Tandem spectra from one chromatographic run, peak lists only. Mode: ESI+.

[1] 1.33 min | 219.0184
103.056(67)
119.047(40)
121.065(100)
129.053(24)
131.050(65)
133.956(29)
134.958(24)
135.081(46)
141.002(28)
142.096(33)
157.009(27)
159.125(31)
163.072(68)
178.950(28)
196.925(24)
203.104(24)
217.020(32)
217.107(46)

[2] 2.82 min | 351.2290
171.115(29)
210.112(31)
211.983(100)
213.979(35)
241.181(25)
275.877(49)
277.169(27)
277.878(75)
279.170(25)
290.904(46)
292.902(93)
294.900(43)
303.194(31)
307.202(44)
321.218(27)
331.191(28)
349.197(57)
351.226(50)

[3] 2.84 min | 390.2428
109.070(25)
121.063(25)
149.024(78)
157.028(26)
167.069(25)
190.136(35)
229.036(29)
243.094(26)
314.209(70)
315.211(25)
332.226(27)
333.221(28)
344.221(100)
352.215(25)
353.182(26)
361.170(26)
371.671(27)
373.197(37)

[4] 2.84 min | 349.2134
149.060(26)
163.079(25)
196.959(32)
210.110(27)
211.983(100)
213.980(77)
215.143(25)
230.140(24)
251.145(26)
267.169(26)
275.879(75)
277.875(61)
290.900(89)
291.913(26)
292.901(86)
295.172(31)
313.193(24)
347.173(25)

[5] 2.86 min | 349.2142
149.141(9)
155.088(9)
167.082(11)
198.958(22)
210.110(11)
211.984(100)
212.018(9)
213.981(47)
275.879(69)
277.876(70)
290.901(94)
292.899(92)
293.897(11)
295.165(13)
313.181(18)
331.187(10)
347.185(18)
347.253(13)

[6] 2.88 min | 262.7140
102.067(25)
125.997(32)
130.090(29)
131.090(24)
132.085(41)
148.117(24)
168.128(24)
186.138(28)
188.141(30)
230.117(26)
230.191(100)
232.211(24)
242.217(28)
243.116(29)
253.009(26)
260.039(26)
261.020(37)
261.128(80)

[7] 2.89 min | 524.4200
161.058(29)
195.112(27)
203.105(28)
216.174(29)
230.192(100)
231.192(41)
249.147(29)
269.139(33)
281.202(43)
287.076(27)
295.215(88)
325.171(28)
326.036(27)
347.092(31)
410.295(30)
509.284(28)
522.290(57)
522.390(47)

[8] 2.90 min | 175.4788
93.060(16)
106.065(27)
118.064(9)
119.070(8)
120.082(14)
129.071(8)
131.072(9)
132.083(32)
133.088(9)
134.096(19)
141.104(20)
144.084(12)
146.096(10)
148.113(100)
160.111(22)
162.125(15)
168.129(70)
169.134(8)

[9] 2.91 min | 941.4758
265.153(76)
286.187(72)
297.111(68)
304.131(65)
409.127(70)
415.218(63)
458.217(66)
493.255(72)
501.184(72)
565.311(62)
630.817(77)
665.375(63)
670.346(68)
699.665(79)
790.219(63)
796.210(63)
923.430(100)
924.415(82)

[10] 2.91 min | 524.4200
125.060(22)
133.086(40)
143.109(27)
161.020(21)
175.161(31)
218.110(26)
230.189(100)
266.137(24)
268.129(26)
281.198(21)
283.209(21)
283.738(26)
295.213(63)
361.114(30)
378.255(26)
391.342(24)
409.155(21)
503.726(21)

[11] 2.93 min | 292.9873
160.133(25)
174.102(16)
181.091(16)
188.119(18)
205.042(22)
237.995(21)
239.000(18)
241.003(17)
245.007(15)
246.003(41)
247.004(43)
252.013(18)
253.020(69)
254.020(100)
255.020(64)
266.025(34)
267.035(24)
268.027(18)

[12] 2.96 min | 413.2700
169.101(37)
213.090(34)
250.128(33)
255.020(43)
258.194(36)
285.190(47)
287.116(37)
303.199(41)
313.180(100)
315.189(33)
325.178(42)
327.194(67)
331.194(46)
345.205(66)
346.208(61)
352.281(46)
363.211(37)
411.222(36)

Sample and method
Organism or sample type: Cyanobacteria
Instrument: maXis
Preparation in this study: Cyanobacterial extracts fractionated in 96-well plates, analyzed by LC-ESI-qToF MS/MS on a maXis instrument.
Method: LC-ESI-qToF MS/MS, maXis
Project: Cyanobacteria
